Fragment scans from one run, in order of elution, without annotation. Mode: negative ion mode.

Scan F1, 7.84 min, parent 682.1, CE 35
major: [329.5 / 342.8 / 364.5 / 399.6 / 433.2 / 465.7 / 466.7 / 477.5 / 481.5 / 495.4 / 497.5 / 515.5 / 537.3 / 601.7 / 661.7 / 682.0]
moderate: [301.3 / 316.4 / 362.6 / 386.4 / 543.4 / 561.5]

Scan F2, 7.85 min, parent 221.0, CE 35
major: [116.2 / 136.3 / 148.4 / 154.3 / 156.4 / 174.3 / 176.6 / 180.4 / 200.3]
moderate: [112.1 / 120.5 / 124.3 / 128.0 / 157.2 / 160.2 / 160.9 / 172.3 / 173.4 / 175.1 / 176.1 / 178.3 / 192.1]

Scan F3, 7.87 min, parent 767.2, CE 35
major: [254.4 / 314.3 / 322.5 / 362.4 / 364.6 / 376.2 / 418.5 / 442.5 / 452.1 / 458.6 / 460.7 / 492.5 / 502.5 / 522.6 / 534.6 / 542.7 / 566.4 / 598.4 / 629.0 / 686.7 / 726.7 / 766.9]

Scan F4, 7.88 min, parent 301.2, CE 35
major: [254.6]
minor: [156.2 / 197.0 / 198.4 / 240.3 / 256.3 / 260.4]

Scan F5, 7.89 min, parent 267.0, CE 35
major: [158.4 / 178.2 / 182.4 / 206.4 / 226.4 / 246.4]
moderate: [130.3 / 142.2 / 160.2 / 162.9 / 164.4 / 175.9 / 180.2 / 197.7 / 198.1 / 198.7 / 202.2 / 216.2 / 218.0 / 247.5 / 248.4]
minor: [178.6]

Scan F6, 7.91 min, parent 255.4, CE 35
major: [170.3 / 214.2 / 255.6]
moderate: [233.9]
minor: [155.1]

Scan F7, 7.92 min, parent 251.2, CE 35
major: [182.3 / 186.4 / 190.5 / 210.3 / 230.3]
moderate: [116.4 / 146.3 / 158.4 / 166.4 / 178.5 / 179.0 / 180.2 / 202.4 / 206.4 / 222.5 / 232.5]
minor: [120.1 / 126.1 / 160.2 / 187.1]

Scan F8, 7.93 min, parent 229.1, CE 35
major: [110.3 / 116.3 / 140.4 / 142.2 / 160.4 / 164.4 / 166.4 / 180.3 / 182.2 / 184.5 / 188.4 / 208.4 / 209.4]
moderate: [122.3 / 144.3 / 156.7 / 181.1]
minor: [141.1]

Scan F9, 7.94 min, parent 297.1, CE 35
major: [164.5 / 172.5 / 192.4 / 210.4 / 236.2 / 248.4 / 256.5 / 276.3 / 297.4]
moderate: [162.3 / 188.4 / 196.0 / 208.7 / 216.3 / 228.5 / 230.2 / 232.2 / 232.7 / 233.3 / 236.6 / 238.7 / 260.3]

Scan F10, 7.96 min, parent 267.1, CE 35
major: [116.3 / 156.2 / 158.5 / 162.3 / 178.4 / 182.4 / 198.3 / 202.3 / 216.4 / 222.3 / 226.5 / 228.2 / 246.4]
moderate: [136.3 / 164.5 / 220.9 / 238.4]
minor: [168.2]

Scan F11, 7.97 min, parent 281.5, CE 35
major: [201.2 / 281.7]
moderate: [196.2]

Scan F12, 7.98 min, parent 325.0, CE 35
major: [264.4 / 284.4 / 304.5]
moderate: [146.3 / 153.1 / 176.5 / 180.5 / 200.6 / 220.4 / 238.6 / 240.5 / 244.3 / 255.9 / 256.4 / 306.3 / 306.8]
minor: [170.4 / 186.8 / 199.2 / 210.2 / 218.1 / 280.2]

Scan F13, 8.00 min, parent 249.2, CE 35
major: [148.5 / 180.2 / 188.5 / 204.5 / 208.4 / 220.5 / 228.4 / 249.5]
moderate: [116.3 / 164.4]

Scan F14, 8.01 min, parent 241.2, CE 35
major: [116.3 / 132.4 / 136.4 / 152.3 / 154.4 / 156.4 / 180.4 / 192.4 / 196.3 / 196.8 / 220.4]
moderate: [150.3 / 174.2 / 178.4 / 183.2 / 199.3 / 200.5 / 212.4 / 220.9]
minor: [222.9]

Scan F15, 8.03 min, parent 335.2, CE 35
major: [210.3 / 230.4 / 266.5 / 274.3 / 294.5 / 306.3 / 314.5 / 316.3]
moderate: [140.2 / 186.3 / 190.1 / 198.4 / 202.3 / 204.1 / 206.4 / 213.9 / 226.3 / 232.3 / 246.4 / 248.5 / 250.5 / 254.4]

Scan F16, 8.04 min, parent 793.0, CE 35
major: [318.5 / 360.6 / 366.4 / 430.3 / 460.7 / 472.4 / 480.6 / 488.3 / 508.6 / 542.6 / 548.6 / 564.5 / 568.5 / 592.5 / 608.6 / 644.7 / 652.7 / 668.6 / 692.7 / 732.6 / 772.6 / 792.8]

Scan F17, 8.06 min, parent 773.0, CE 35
major: [346.5 / 372.3 / 406.5 / 414.6 / 418.3 / 452.5 / 458.3 / 464.7 / 500.7 / 502.5 / 528.6 / 542.6 / 544.6 / 548.7 / 604.5 / 628.5 / 672.6 / 692.5 / 704.7 / 752.7 / 772.7 / 773.1]

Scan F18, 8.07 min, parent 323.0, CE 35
major: [198.3 / 218.3 / 262.2 / 282.4 / 302.4]
moderate: [178.4 / 186.2 / 192.3 / 192.8 / 212.5 / 214.3 / 216.3 / 220.3 / 234.3 / 238.4 / 240.4 / 242.3 / 254.4 / 258.3 / 278.7 / 294.4 / 303.1]

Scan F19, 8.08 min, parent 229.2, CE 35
major: [142.3 / 164.4 / 168.2 / 180.4 / 184.3 / 208.2]
moderate: [110.2 / 144.3 / 146.0 / 160.5 / 166.4 / 178.2 / 182.5 / 186.8 / 188.3 / 189.1 / 200.6 / 209.5 / 229.5]
minor: [170.1 / 210.8]

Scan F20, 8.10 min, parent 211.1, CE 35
major: [136.4 / 166.4 / 170.5 / 182.5 / 190.4 / 211.3]
moderate: [112.3 / 116.2 / 126.1 / 137.0 / 140.2 / 142.3 / 146.4 / 154.2 / 172.8 / 192.8]
minor: [104.1 / 148.4]

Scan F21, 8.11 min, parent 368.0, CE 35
major: [130.2]
moderate: [150.4 / 171.6 / 194.5 / 303.4 / 307.4 / 327.4 / 347.5]
minor: [172.2 / 191.6 / 215.4 / 231.3 / 239.3 / 243.5 / 245.4 / 255.8 / 263.9 / 299.5 / 302.8 / 319.3 / 321.4 / 323.6]

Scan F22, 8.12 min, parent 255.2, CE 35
major: [142.3 / 152.4 / 170.2 / 186.5 / 194.3 / 214.5 / 234.3]
moderate: [108.2 / 109.4 / 130.2 / 132.1 / 148.4 / 155.1 / 164.2 / 166.9 / 172.2 / 174.3 / 190.6 / 191.4 / 209.9 / 226.5 / 255.6]

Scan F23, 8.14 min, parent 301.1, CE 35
major: [196.4 / 198.3 / 232.4 / 240.4 / 254.4 / 260.3 / 280.4]
moderate: [116.0 / 152.2 / 156.2 / 170.4 / 176.2 / 180.2 / 192.4 / 194.2 / 214.5 / 216.4 / 218.3 / 220.7 / 236.9 / 238.2 / 272.5]

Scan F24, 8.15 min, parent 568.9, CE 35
major: [314.5 / 324.5 / 340.5 / 344.4 / 364.4 / 384.4 / 400.4 / 404.4 / 424.3 / 444.5 / 448.4 / 468.4 / 488.5 / 528.5 / 548.5 / 568.5]
moderate: [360.5 / 388.6 / 402.4 / 460.4 / 464.4 / 508.4]

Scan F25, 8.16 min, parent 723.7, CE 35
major: [282.6]
moderate: [283.8]

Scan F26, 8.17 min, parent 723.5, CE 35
major: [282.6 / 723.3]
moderate: [283.8 / 456.7]
minor: [285.3 / 457.3]

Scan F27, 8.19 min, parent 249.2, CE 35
major: [182.1 / 184.0 / 188.6 / 208.1 / 208.6 / 228.1 / 228.7]
moderate: [120.1 / 160.8 / 200.2]

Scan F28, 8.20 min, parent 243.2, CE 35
major: [180.7 / 194.3 / 202.4 / 222.4]
moderate: [116.4 / 134.3 / 152.5 / 154.3 / 158.1 / 170.5 / 174.5 / 178.6 / 181.6 / 182.4 / 198.1 / 214.4 / 224.5]
minor: [109.0 / 179.2 / 195.0]

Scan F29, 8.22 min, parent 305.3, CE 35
major: [154.5 / 178.8 / 198.4 / 200.2 / 216.3 / 220.4 / 244.5 / 264.6 / 284.5]
moderate: [148.1 / 156.6 / 180.3 / 184.2 / 202.2 / 204.3 / 222.5 / 224.4 / 238.9 / 245.4 / 256.4 / 258.4 / 305.3]

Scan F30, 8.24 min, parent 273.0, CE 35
major: [142.2 / 168.4 / 170.4 / 208.5 / 212.5 / 232.4 / 252.4]
moderate: [108.3 / 144.5 / 162.2 / 164.3 / 178.8 / 180.4 / 184.2 / 186.1 / 186.4 / 188.5 / 192.2 / 204.2 / 244.4 / 253.1]
minor: [192.8]

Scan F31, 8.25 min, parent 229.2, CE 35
major: [166.4 / 180.5 / 188.4 / 208.3 / 210.3]
moderate: [109.9 / 112.3 / 116.2 / 124.3 / 136.2 / 140.2 / 142.2 / 144.2 / 152.1 / 157.1 / 160.2 / 178.6 / 183.2 / 184.6 / 200.5 / 229.4]
minor: [167.1]

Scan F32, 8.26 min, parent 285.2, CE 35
major: [154.4 / 180.4 / 183.0 / 210.5 / 216.2 / 224.3 / 244.3 / 264.4]
moderate: [152.2 / 155.1 / 160.3 / 178.4 / 182.2 / 198.4 / 200.3 / 200.8 / 202.5 / 212.2 / 220.6 / 236.3 / 256.2 / 285.4]

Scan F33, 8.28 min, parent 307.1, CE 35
major: [266.4 / 286.4]
moderate: [128.5 / 138.2 / 164.3 / 182.3 / 198.7 / 202.0 / 206.3 / 218.6 / 220.5 / 222.0 / 222.6 / 238.2 / 242.3 / 246.4 / 258.4 / 287.9]
minor: [216.4 / 248.3 / 256.3 / 278.5]

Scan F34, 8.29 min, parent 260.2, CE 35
major: [213.5]
moderate: [155.4]
minor: [214.5 / 239.5]

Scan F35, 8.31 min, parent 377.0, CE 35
major: [312.6 / 316.4 / 336.4 / 356.4]
moderate: [196.5 / 212.5 / 232.5 / 252.3 / 268.5 / 280.5 / 284.2 / 290.5 / 292.4 / 298.4 / 300.5 / 308.5 / 314.5 / 328.3 / 332.5 / 348.4 / 358.4 / 377.4]

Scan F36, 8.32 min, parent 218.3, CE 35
major: [171.4]
moderate: [155.4]

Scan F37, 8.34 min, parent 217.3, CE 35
major: [152.5 / 171.5]
moderate: [104.4 / 108.6 / 122.8 / 128.5 / 132.3 / 148.3 / 156.3 / 176.5 / 188.6 / 196.3 / 197.0 / 217.5]
minor: [154.4 / 166.4 / 175.8 / 187.9]

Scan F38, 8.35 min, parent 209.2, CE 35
major: [118.4 / 120.5 / 140.3 / 142.4 / 144.3 / 168.4 / 172.6 / 180.4]
moderate: [104.5 / 116.3 / 124.6 / 143.1 / 145.0 / 160.3 / 164.3 / 173.5 / 188.2 / 209.3]
minor: [169.1]

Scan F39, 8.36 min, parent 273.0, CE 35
major: [164.6 / 168.5 / 170.3 / 180.4 / 188.3 / 192.6 / 226.6 / 232.4 / 252.5 / 273.4]
moderate: [182.0 / 186.3 / 198.5 / 204.4 / 208.4 / 212.5 / 216.1 / 225.9 / 257.8]
minor: [169.1 / 206.1 / 208.9]

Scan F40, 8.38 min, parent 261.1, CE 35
major: [154.3 / 214.5]
moderate: [148.0 / 156.5 / 196.4 / 200.4 / 212.4 / 213.4 / 215.4 / 220.4 / 240.6]
minor: [144.2 / 170.4 / 176.2 / 192.2 / 194.4 / 198.3 / 216.1 / 216.9 / 232.1]

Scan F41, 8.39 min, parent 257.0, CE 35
major: [154.3 / 196.3 / 236.3 / 238.4]
moderate: [122.4 / 132.5 / 168.5 / 170.1 / 182.3 / 186.7 / 192.5 / 194.5 / 208.3 / 210.4 / 212.2 / 216.3]
minor: [144.2 / 169.2 / 176.1 / 184.6 / 211.2]

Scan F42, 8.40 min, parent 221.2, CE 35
major: [136.4 / 154.3 / 156.5 / 176.5 / 180.4 / 192.3 / 200.4]
moderate: [104.2 / 112.1 / 116.4 / 132.5 / 152.1 / 152.5 / 162.2 / 172.3 / 190.3 / 221.5]
minor: [160.1]

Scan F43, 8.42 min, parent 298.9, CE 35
major: [154.3 / 196.4 / 238.3]
moderate: [192.2 / 194.4 / 214.3 / 252.3 / 258.5 / 278.3]
minor: [129.2 / 146.5 / 166.2 / 174.4 / 176.3 / 210.6 / 215.0 / 218.5 / 230.1 / 232.3 / 234.4 / 240.7 / 270.6]

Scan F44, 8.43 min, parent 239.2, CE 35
major: [132.2 / 154.4 / 170.3 / 174.4 / 178.3 / 190.4 / 194.4 / 198.4]
moderate: [114.3 / 116.4 / 152.2 / 162.3 / 166.4 / 193.0 / 195.0 / 197.2 / 199.1 / 218.2 / 218.8 / 220.3 / 222.4 / 239.3]

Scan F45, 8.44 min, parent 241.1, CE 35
major: [116.3 / 132.3 / 158.3 / 196.5 / 200.6 / 220.4]
moderate: [136.3 / 150.4 / 154.5 / 168.1 / 176.4 / 178.3 / 180.3 / 181.1 / 182.0 / 192.3 / 194.8 / 197.5 / 198.4 / 212.2 / 222.3]
minor: [156.1]

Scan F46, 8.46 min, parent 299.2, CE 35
major: [154.3 / 196.4 / 238.4]
moderate: [150.3 / 155.2 / 170.3 / 194.4 / 197.5 / 214.7 / 232.0 / 252.2 / 258.3 / 278.3 / 280.2]
minor: [166.7 / 189.1 / 192.3 / 208.7 / 210.5 / 218.4 / 254.3 / 270.4]

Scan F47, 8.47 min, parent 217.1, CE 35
major: [148.4 / 152.4 / 156.4 / 176.5 / 196.4 / 217.3]
moderate: [112.1 / 124.2 / 132.3 / 146.4 / 155.4 / 165.9 / 168.7 / 170.9 / 188.3 / 189.3]
minor: [132.0]

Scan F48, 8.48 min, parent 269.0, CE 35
major: [164.4 / 184.4 / 188.4 / 220.3 / 228.4 / 248.3 / 269.4]
moderate: [116.2 / 140.3 / 144.8 / 164.9 / 168.4 / 182.2 / 206.7 / 208.5 / 224.2 / 240.1 / 250.5]
minor: [112.0 / 132.3 / 160.1 / 183.4]

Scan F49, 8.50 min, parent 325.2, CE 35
major: [284.3 / 304.4]
moderate: [170.2 / 176.2 / 190.4 / 192.2 / 200.5 / 208.2 / 212.5 / 216.5 / 220.4 / 240.4 / 244.5 / 256.3 / 260.1 / 264.4 / 276.2 / 306.2]
minor: [168.2 / 226.8 / 237.3 / 238.3]

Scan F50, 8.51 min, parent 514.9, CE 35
major: [330.5 / 342.3 / 350.4 / 370.5 / 374.4 / 390.4 / 414.4 / 434.5 / 454.4 / 494.5 / 514.5]
moderate: [300.7 / 302.4 / 311.3 / 312.2 / 320.3 / 322.5 / 366.5 / 368.4 / 386.4 / 394.4 / 496.4]

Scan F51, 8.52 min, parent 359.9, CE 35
major: [144.4 / 186.3 / 275.7 / 299.5 / 300.6 / 317.4 / 319.4 / 339.5]
moderate: [100.2 / 171.4 / 174.2 / 195.4 / 214.8 / 254.4 / 255.5 / 271.3 / 277.2 / 279.8 / 291.4 / 292.1 / 321.1 / 341.6]

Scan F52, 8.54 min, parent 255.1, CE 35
major: [170.5 / 186.3 / 214.5 / 234.4]
moderate: [142.5 / 152.3 / 164.5 / 166.1 / 190.7 / 194.7 / 212.5]
minor: [178.2 / 235.2]

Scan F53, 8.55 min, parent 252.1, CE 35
major: [136.3 / 188.0 / 207.6 / 211.3 / 213.6 / 231.4]
moderate: [133.3 / 160.3 / 163.2 / 179.5 / 183.4 / 185.4 / 191.4 / 193.2 / 205.7 / 223.4 / 232.9 / 233.8]
minor: [150.4 / 161.2 / 163.7 / 223.9]

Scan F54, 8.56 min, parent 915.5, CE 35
major: [388.7 / 478.7 / 607.0]
moderate: [346.6 / 400.7 / 436.7 / 448.7 / 490.7 / 655.0 / 697.0 / 915.4]
minor: [347.6 / 394.7 / 502.7 / 709.1]

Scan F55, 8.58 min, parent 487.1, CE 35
major: [302.4 / 322.4 / 342.4 / 406.4 / 466.5]
moderate: [300.3 / 316.5 / 318.1 / 338.4 / 346.5 / 360.4 / 362.4 / 366.4 / 382.4 / 386.4 / 402.6 / 403.7 / 413.4 / 422.6 / 426.5 / 446.5 / 468.5]

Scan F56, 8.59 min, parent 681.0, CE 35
major: [356.1 / 380.5 / 476.4 / 516.4 / 580.6 / 680.6]
moderate: [326.3 / 336.4 / 372.4 / 378.6 / 390.4 / 430.5 / 438.3 / 456.5 / 458.5 / 472.5 / 480.3 / 496.6 / 520.6 / 554.5 / 640.5 / 660.6]

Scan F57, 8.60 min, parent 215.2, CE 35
major: [155.3 / 156.4]
moderate: [128.5 / 148.1 / 194.4 / 196.9]

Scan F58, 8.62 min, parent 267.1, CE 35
major: [136.2 / 164.7 / 202.4 / 206.4 / 226.4 / 246.3]
moderate: [128.1 / 130.2 / 138.2 / 162.2 / 163.1 / 178.2 / 182.4 / 184.4 / 216.4 / 248.4]

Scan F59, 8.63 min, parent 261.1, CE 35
major: [154.2 / 214.5]
moderate: [155.7 / 200.3 / 216.5 / 220.5 / 240.4]
minor: [144.5 / 156.3 / 158.4 / 180.6 / 188.2 / 192.4 / 212.6 / 213.6 / 215.6 / 242.7]

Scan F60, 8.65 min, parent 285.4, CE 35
major: [112.4 / 160.4 / 180.5 / 197.6 / 210.5 / 216.1 / 220.3 / 244.5 / 264.4]
moderate: [155.3 / 158.4 / 181.6 / 198.2 / 200.5 / 202.6 / 203.3 / 204.5 / 211.4 / 221.9 / 239.3]

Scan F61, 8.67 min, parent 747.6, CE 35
major: [302.5 / 342.4 / 344.2 / 353.5 / 369.8 / 384.7 / 399.7 / 407.3 / 418.3 / 436.6 / 453.3 / 500.8 / 510.7 / 583.6 / 603.6 / 647.8 / 667.6 / 687.2 / 706.9 / 707.6 / 727.5 / 747.7]

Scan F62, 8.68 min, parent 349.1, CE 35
major: [204.3 / 224.1 / 308.5 / 328.4]
moderate: [112.4 / 168.4 / 172.2 / 184.5 / 196.8 / 200.3 / 216.2 / 226.4 / 228.3 / 244.4 / 248.5 / 256.3 / 264.3 / 268.3 / 282.5 / 284.4 / 288.3 / 302.3]

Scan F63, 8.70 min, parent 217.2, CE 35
major: [112.2 / 130.1 / 136.6 / 148.5 / 156.3 / 170.4 / 188.8 / 189.7 / 196.6 / 217.3]
moderate: [128.7 / 132.3 / 152.2 / 176.3 / 198.4]

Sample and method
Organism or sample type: Mus musculus
Acquired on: ABI Sciex 5500 QTrap
Run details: time: embryonic day 18.5; material: embryonic eye lens; genotype: wild type; method: EMS with IDA, negative mode, C18; chromatography: Reversed phase; Thermo Accucore C18 (100 x 4.6mm, 2um); sample source: Eye lens tissue
Data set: Deficiency in glutathione peroxidase 4 (GPX4) results in abnormal lens development and newborn cataract
Accession: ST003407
